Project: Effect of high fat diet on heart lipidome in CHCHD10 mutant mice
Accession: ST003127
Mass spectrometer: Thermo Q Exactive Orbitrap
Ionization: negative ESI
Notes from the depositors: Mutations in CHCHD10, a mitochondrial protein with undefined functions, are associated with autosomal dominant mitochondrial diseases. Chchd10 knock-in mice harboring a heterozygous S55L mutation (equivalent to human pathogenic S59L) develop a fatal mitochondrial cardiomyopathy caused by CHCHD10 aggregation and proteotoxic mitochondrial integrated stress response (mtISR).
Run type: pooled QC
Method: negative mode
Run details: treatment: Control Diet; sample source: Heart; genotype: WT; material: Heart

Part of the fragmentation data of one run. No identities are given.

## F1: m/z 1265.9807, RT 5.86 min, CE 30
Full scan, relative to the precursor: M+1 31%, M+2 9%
MZ = 69.9342 543.8018 819.2610 885.8834 912.0096
Rel. Int. = 73 84 100 91 90

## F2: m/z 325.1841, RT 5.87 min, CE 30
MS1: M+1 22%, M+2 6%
MZ = 183.0119 325.1843
Rel. Int. = 8 100

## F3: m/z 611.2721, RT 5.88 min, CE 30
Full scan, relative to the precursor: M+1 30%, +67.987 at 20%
MZ = 61.9879 79.0120 83.9122 89.9350 119.8329 124.9318 244.2642 285.2598 329.2499 346.8741 398.7648 526.2908 576.9080 611.2693
Rel. Int. = 67 9 10 11 11 13 15 46 100 14 12 18 15 19

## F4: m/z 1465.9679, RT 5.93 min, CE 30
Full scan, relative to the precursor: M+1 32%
MZ = 57.9413 413.4937 1098.5498 1177.0688
Rel. Int. = 56 75 100 90

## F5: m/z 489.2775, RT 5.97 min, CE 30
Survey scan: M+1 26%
MZ = 257.1929 283.1104
Rel. Int. = 2 100

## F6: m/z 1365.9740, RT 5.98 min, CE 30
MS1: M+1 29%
MZ = 61.0307 74.9583 383.8162 1189.8198
Rel. Int. = 56 64 81 100

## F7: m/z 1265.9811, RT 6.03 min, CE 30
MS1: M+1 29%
MZ = 79.9149 86.8856 140.9344 337.0315 735.8698 1045.7418
Rel. Int. = 71 77 96 92 100 90

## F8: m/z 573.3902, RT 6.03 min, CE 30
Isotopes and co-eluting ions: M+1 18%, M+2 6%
MZ = 288.2925 513.3686
Rel. Int. = 100 21

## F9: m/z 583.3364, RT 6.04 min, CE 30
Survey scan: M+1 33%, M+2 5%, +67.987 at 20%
MZ = 57.9842 61.9881 83.9303 151.0054 246.0375 271.7851 419.0188
Rel. Int. = 3 100 3 3 4 4 4

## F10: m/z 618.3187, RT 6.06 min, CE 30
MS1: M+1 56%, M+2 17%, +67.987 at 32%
MZ = 58.9242 61.9879 78.9591 80.0147 96.9601 96.9695 331.2632 332.2661 479.2325 492.8445
Rel. Int. = 2 3 23 2 25 100 4 4 3 3

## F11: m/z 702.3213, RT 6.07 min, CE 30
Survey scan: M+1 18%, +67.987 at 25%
MZ = 89.0745 96.9695 112.9857 265.2225 334.9936
Rel. Int. = 3 6 100 3 4

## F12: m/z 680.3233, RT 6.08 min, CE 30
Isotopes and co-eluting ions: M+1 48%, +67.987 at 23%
MZ = 90.8965 115.9207 130.9836 158.9758 236.0026 310.0800 504.3981
Rel. Int. = 4 100 6 62 4 5 5

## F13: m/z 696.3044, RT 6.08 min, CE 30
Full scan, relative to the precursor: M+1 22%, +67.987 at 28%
MZ = 84.9370 146.9610 169.1236 174.9560 189.7729 464.2267 487.8450 517.4255
Rel. Int. = 4 53 5 100 5 6 5 5

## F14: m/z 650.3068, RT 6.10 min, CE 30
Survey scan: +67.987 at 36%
MZ = 50.9992 56.9046 80.0915 128.9596 144.0066 154.9955 208.2259 281.2482 646.8068
Rel. Int. = 8 9 11 75 13 11 12 100 14

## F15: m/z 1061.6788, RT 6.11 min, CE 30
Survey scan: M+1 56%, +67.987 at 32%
MZ = 57.9900 108.0643 149.0662 224.0687 255.2329 281.2484 449.5289 480.3107 506.3248 889.8766 1032.3613
Rel. Int. = 2 3 3 6 57 100 3 42 34 3 3

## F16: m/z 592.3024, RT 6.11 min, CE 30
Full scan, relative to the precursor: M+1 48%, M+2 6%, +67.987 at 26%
MZ = 78.9590 88.9251 96.9603 96.9695 102.1306 210.2150 253.2988 255.2339 316.9500 371.8729 387.1290
Rel. Int. = 28 2 25 100 3 3 3 2 2 2 2

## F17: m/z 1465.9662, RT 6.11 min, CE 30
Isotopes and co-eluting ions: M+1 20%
MZ = 127.9805 142.0221 161.1917 202.8127
Rel. Int. = 89 84 97 100

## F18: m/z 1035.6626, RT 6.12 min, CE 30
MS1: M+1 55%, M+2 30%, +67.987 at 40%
MZ = 224.0693 255.2330 480.3091 540.3273
Rel. Int. = 8 100 52 3

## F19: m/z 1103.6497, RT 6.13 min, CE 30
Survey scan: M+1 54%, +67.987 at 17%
MZ = 112.9855 251.2575 255.2335 331.7549 409.8728 480.3125 492.1553 571.9548 889.2935
Rel. Int. = 100 5 23 5 5 8 5 5 5

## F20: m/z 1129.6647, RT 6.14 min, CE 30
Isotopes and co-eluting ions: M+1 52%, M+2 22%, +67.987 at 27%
MZ = 99.1320 112.9856 251.2734 270.1695 389.4149 1062.4886
Rel. Int. = 9 100 11 9 12 12

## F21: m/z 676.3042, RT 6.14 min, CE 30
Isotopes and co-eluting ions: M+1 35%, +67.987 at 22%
MZ = 55.4869 91.8092 96.9694 102.3918 112.9856 130.5449 139.4381 180.9732 301.5170
Rel. Int. = 3 6 8 3 100 3 3 6 3

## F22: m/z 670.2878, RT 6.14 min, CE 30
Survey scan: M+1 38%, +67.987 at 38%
MZ = 60.0352 146.9611 168.0945 174.9560
Rel. Int. = 2 56 3 100

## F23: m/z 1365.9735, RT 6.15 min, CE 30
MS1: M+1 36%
MZ = 52.0449 53.9697 91.9116 222.8107 349.1236 354.9867 727.5151 1147.6086
Rel. Int. = 55 60 70 85 89 87 83 100

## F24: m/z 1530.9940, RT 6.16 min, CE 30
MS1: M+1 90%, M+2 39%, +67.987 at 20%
MZ = 57.2632 64.0655 84.0685 91.8102 95.5909 100.7274 108.4219 194.5848 218.7228 224.0701 255.2330 352.2305 480.3098 540.3301 1152.6844
Rel. Int. = 2 2 2 9 2 2 2 3 2 12 100 2 65 8 3

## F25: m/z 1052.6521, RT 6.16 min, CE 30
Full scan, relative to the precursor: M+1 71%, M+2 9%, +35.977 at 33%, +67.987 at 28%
MZ = 61.9880 79.9536 110.9503 169.8055 255.2332 259.9727 582.8510
Rel. Int. = 100 4 4 4 5 4 4

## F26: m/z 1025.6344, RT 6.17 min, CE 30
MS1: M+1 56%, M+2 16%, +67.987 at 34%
MZ = 255.2324 269.1459 389.2000 480.3100 657.1114
Rel. Int. = 100 5 5 61 5

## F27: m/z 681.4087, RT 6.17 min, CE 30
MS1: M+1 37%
MZ = 53.8961 63.9413 148.0689 186.0772 334.8114 374.8686 584.4339
Rel. Int. = 3 3 4 100 4 4 5

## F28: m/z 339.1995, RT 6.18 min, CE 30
MZ = 110.0064 128.1547 183.0120 307.9756 339.1999
Rel. Int. = 1 1 6 1 100

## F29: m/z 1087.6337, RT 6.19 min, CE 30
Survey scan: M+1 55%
MZ = 96.9696 218.7808 222.7530 592.2983
Rel. Int. = 100 6 6 9

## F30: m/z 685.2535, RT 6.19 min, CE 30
MZ = 58.0726 78.9589 90.1042 145.9411 285.7273 298.0147 342.0040 394.7688 536.2418 580.2318 625.2303
Rel. Int. = 20 43 24 40 24 34 47 24 50 41 100

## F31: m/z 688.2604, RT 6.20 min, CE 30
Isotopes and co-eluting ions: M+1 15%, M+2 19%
MZ = 55.0461 64.0405 78.9588 90.9336 122.9917 146.9229 192.9278 592.9902 677.6948
Rel. Int. = 6 6 9 100 6 57 9 10 8

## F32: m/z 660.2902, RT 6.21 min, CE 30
MZ = 77.9937 96.9599 96.9696 164.8886 164.9270 164.9569 418.7727
Rel. Int. = 6 14 100 9 15 45 8

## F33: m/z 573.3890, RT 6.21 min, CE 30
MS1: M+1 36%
MZ = 78.9591 152.9958 224.0698 288.2927 513.3687
Rel. Int. = 2 2 7 100 34

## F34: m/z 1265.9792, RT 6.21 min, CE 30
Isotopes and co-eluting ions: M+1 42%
MZ = 55.9820 90.9072 130.9796 141.1245 155.1409 289.0901 420.4607 779.0987
Rel. Int. = 80 71 75 77 95 89 80 100

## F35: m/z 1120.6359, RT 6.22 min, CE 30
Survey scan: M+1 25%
MZ = 61.9880 71.0059 90.1027 129.9756 246.1108 255.2330 324.8811 370.7069 579.1633 635.1041 907.7284
Rel. Int. = 100 16 18 35 19 68 21 21 24 24 27

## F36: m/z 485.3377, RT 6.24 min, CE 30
MZ = 288.2927 485.3363
Rel. Int. = 100 6

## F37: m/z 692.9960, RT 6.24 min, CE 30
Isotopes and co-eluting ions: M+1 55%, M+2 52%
MZ = 61.9880 82.8867 112.9854 129.9758 263.9723 290.2487 354.7669 396.8139 422.8627 438.8615 463.2408 480.9065 496.9025 557.4519 568.9592
Rel. Int. = 39 16 94 69 18 18 28 28 23 31 19 100 33 19 80

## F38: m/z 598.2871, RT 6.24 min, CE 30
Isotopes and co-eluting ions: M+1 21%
MZ = 102.9567 128.9385 250.9750 521.7792
Rel. Int. = 100 6 6 8

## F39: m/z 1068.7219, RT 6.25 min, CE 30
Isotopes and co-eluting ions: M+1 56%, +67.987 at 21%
MZ = 224.0684 255.2330 288.2929 311.1142 401.3125 431.9099 447.9700 454.8972 467.8594 480.3090 486.5568 513.3696 527.2112
Rel. Int. = 13 99 100 7 7 7 7 7 7 64 7 89 7

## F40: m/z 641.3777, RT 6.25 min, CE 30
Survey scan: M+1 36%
MZ = 61.9880 78.9587 112.9856 128.0350 146.0458 155.1009 208.7879 570.7131
Rel. Int. = 10 4 100 4 30 4 5 4

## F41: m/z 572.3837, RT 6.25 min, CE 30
MZ = 78.9589 152.9961 168.0432 224.0692 242.0788 287.2863 288.2925 288.3166 512.3621 513.3682
Rel. Int. = 3 3 2 16 3 100 83 2 31 29

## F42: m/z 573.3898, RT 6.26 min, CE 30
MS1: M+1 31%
MZ = 78.9589 133.8945 224.0694 225.0723 226.0751 288.2924 289.2961 290.2992 513.3700 514.3715 515.3072 515.3760
Rel. Int. = 10 2 11 4 3 83 97 100 5 16 4 82

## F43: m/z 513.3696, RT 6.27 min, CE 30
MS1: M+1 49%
MZ = 78.9587 101.0461 113.0237 191.0786 224.0702 242.0811 288.2927 504.5132 513.3674
Rel. Int. = 4 2 2 2 10 3 100 3 20

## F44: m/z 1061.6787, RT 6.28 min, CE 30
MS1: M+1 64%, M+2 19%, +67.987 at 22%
MZ = 197.1269 224.0699 255.2329 281.2484 286.3554 396.7682 480.3097 506.3269 651.8045
Rel. Int. = 5 11 86 100 5 5 62 56 6

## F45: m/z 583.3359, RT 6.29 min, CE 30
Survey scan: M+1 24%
MZ = 61.9881 116.8772 281.2484 288.2927 289.1932 475.7510
Rel. Int. = 100 2 3 5 2 2

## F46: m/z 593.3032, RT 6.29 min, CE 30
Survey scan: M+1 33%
MZ = 78.9590 91.0560 96.9696 146.1245 147.0047 164.0011 307.2641 308.2686 323.3335 357.0890 361.3224 533.3444 593.3005
Rel. Int. = 100 3 45 3 3 3 32 34 3 79 3 6 27

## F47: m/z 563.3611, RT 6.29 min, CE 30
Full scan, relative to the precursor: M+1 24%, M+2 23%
MZ = 224.0698 288.2927 513.3696
Rel. Int. = 12 100 38

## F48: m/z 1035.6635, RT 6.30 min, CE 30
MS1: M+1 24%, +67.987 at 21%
MZ = 62.0724 63.9066 215.7707 224.0694 255.2341 480.3069 649.2436 799.3236 950.7863
Rel. Int. = 7 8 9 9 100 70 9 10 10

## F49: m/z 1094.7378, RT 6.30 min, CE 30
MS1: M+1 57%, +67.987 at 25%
MZ = 55.9305 62.0385 65.9007 76.0056 173.8419 224.0695 281.2484 281.2765 288.2929 506.3256 513.3698
Rel. Int. = 4 4 4 4 4 20 96 8 100 55 55

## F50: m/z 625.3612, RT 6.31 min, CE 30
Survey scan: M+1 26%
MZ = 61.9879 78.9589 96.9600 96.9695 102.9567 128.9596 129.9759 195.1241 196.1805 239.2129 329.9971 447.7982
Rel. Int. = 20 24 28 100 7 4 8 4 4 5 5 4

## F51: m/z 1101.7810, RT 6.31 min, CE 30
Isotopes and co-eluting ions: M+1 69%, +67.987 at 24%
MZ = 121.8320 288.2922 513.3697 538.5983 543.8347 929.2811
Rel. Int. = 7 100 78 8 9 8

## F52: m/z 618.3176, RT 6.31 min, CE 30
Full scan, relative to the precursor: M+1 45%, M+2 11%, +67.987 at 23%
MZ = 78.9590 88.9112 89.0247 96.9601 96.9695 136.1269 241.1889 270.7145 281.2485
Rel. Int. = 29 3 3 25 100 3 3 3 5

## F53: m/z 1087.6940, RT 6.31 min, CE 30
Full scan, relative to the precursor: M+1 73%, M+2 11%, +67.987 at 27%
MZ = 58.9007 78.0645 121.0733 159.0441 224.0694 242.0804 281.2488 282.9355 506.3238
Rel. Int. = 4 4 5 4 5 4 100 4 50

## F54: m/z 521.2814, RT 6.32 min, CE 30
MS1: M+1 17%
MZ = 56.9049 105.1073 146.0821 152.9946 217.1186 255.2323 256.2352 277.1213 415.2761 437.0587
Rel. Int. = 15 19 33 19 21 23 35 100 19 22

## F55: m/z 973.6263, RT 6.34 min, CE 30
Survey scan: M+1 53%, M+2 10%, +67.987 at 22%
MZ = 55.9847 123.8564 143.1722 196.0375 255.2329 281.2476 364.1560 382.0014 452.2769 463.4855 541.7166 620.3204 812.9273 944.2095
Rel. Int. = 3 3 3 11 100 4 4 3 42 3 3 4 4 4

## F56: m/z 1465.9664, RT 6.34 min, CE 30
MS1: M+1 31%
MZ = 52.0006 79.9544 86.9158 171.1377 225.8150 457.4583 892.1188 1117.0787
Rel. Int. = 60 73 75 95 92 94 100 90

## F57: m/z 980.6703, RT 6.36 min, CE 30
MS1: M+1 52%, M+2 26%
MZ = 51.0065 68.0288 196.0386 225.2862 232.2387 255.2332 288.2909 337.7951 339.3198 452.2787
Rel. Int. = 2 3 7 3 4 100 7 4 5 38

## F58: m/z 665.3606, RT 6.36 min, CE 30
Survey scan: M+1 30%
MZ = 78.9590 96.9698 357.0901 397.4037 400.0201 456.7360 665.3565
Rel. Int. = 100 13 66 8 7 10 12

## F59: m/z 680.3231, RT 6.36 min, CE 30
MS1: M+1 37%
MZ = 61.9883 71.8878 109.9540 115.9206 130.9829 158.9757 182.8146 348.9388 526.5532 673.0677
Rel. Int. = 5 5 5 100 9 62 6 6 6 6

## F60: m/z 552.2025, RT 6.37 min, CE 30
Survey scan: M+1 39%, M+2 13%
MZ = 77.8913 78.9590 85.9071 141.9599 152.9958 196.8949 255.2332 491.3904 552.2023
Rel. Int. = 17 86 14 24 100 56 75 17 33

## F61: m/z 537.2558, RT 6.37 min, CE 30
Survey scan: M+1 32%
MZ = 61.9881 65.9371 77.0039 78.9589 115.9911 128.1253 154.0047 196.0388 208.1522 255.2330 256.2369 305.7007 452.2767 453.2843 479.7432 537.2515
Rel. Int. = 25 3 3 4 3 3 3 4 3 100 12 3 26 5 3 13

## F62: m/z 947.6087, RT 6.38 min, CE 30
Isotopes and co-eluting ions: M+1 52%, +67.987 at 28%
MZ = 53.9817 149.1855 196.0381 226.2523 255.2328 323.0538 452.2779 886.8130
Rel. Int. = 3 5 9 5 100 4 48 5

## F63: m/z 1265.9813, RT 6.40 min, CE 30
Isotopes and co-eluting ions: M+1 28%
MZ = 60.2989 63.5292 78.3969 85.6225 88.6669 91.8061 93.6609 101.7698 127.7473 128.4430 155.5922 171.1668 326.1026 901.1899
Rel. Int. = 68 60 96 64 65 99 68 100 71 90 88 79 84 93

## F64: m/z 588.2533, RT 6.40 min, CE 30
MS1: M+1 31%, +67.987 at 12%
MZ = 61.9875 66.0317 68.0406 78.9590 82.9327 140.0107 161.0390 196.0383 255.2330 303.2333 452.2761 578.7601
Rel. Int. = 3 3 3 3 3 4 3 13 100 4 44 3

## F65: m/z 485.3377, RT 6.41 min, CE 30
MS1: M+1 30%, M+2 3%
MZ = 196.0385 288.2925 485.3384
Rel. Int. = 3 100 11

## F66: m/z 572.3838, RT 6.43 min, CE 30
MZ = 78.9591 96.9592 118.9931 143.9895 224.0694 255.2326 287.2864 288.2929 293.3514 301.3341 452.2762 512.3625 513.3687
Rel. Int. = 8 7 6 5 10 87 100 57 7 6 29 33 10

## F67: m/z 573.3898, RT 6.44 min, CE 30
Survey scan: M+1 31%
MZ = 78.9589 224.0693 242.0799 288.2926 513.3685
Rel. Int. = 3 9 2 100 36

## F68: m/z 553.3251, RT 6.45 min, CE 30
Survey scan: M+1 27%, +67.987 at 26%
MZ = 78.9590 140.0120 196.0382 255.2334 288.2683 288.2927 485.3383
Rel. Int. = 3 2 12 10 2 100 26

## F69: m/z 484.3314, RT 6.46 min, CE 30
MZ = 78.9588 140.0120 196.0381 287.2865 288.2926 484.3334
Rel. Int. = 6 3 17 100 84 17

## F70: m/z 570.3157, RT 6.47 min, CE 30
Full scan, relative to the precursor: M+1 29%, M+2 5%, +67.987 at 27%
MZ = 61.9880 85.8861 102.0820 131.1089 196.0378 288.2925 289.2948 485.3389 570.3116
Rel. Int. = 24 3 3 3 13 100 7 28 19

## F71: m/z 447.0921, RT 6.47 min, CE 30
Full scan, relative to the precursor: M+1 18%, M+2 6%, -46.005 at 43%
MZ = 54.8927 94.9969 96.9923 105.0176 133.0126 155.0145 175.0205 181.9392 211.0056 225.0082 231.0112 311.0357 329.0467 331.3430
Rel. Int. = 12 27 89 38 22 100 23 16 18 28 20 22 99 19

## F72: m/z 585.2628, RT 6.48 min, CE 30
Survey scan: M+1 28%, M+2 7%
MZ = 61.9880 73.8935 78.9590 99.9256 152.9960 179.8923 196.8951 288.2925 295.1556 299.2600 300.2612 302.3633 539.4406 585.2633
Rel. Int. = 18 13 100 16 90 22 66 36 14 34 25 17 17 37

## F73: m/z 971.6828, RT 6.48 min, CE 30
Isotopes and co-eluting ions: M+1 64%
MZ = 72.8771 137.1177 196.0381 245.7714 288.2927 485.3385 541.4775 887.4645 936.3293 955.3962
Rel. Int. = 2 3 4 3 100 38 4 3 3 5

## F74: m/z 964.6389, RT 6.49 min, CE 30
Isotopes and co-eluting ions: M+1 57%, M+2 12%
MZ = 66.8989 69.9622 196.0381 214.0491 281.2485 288.2924 353.0721 478.2952 485.3393
Rel. Int. = 4 4 11 5 100 96 5 34 34
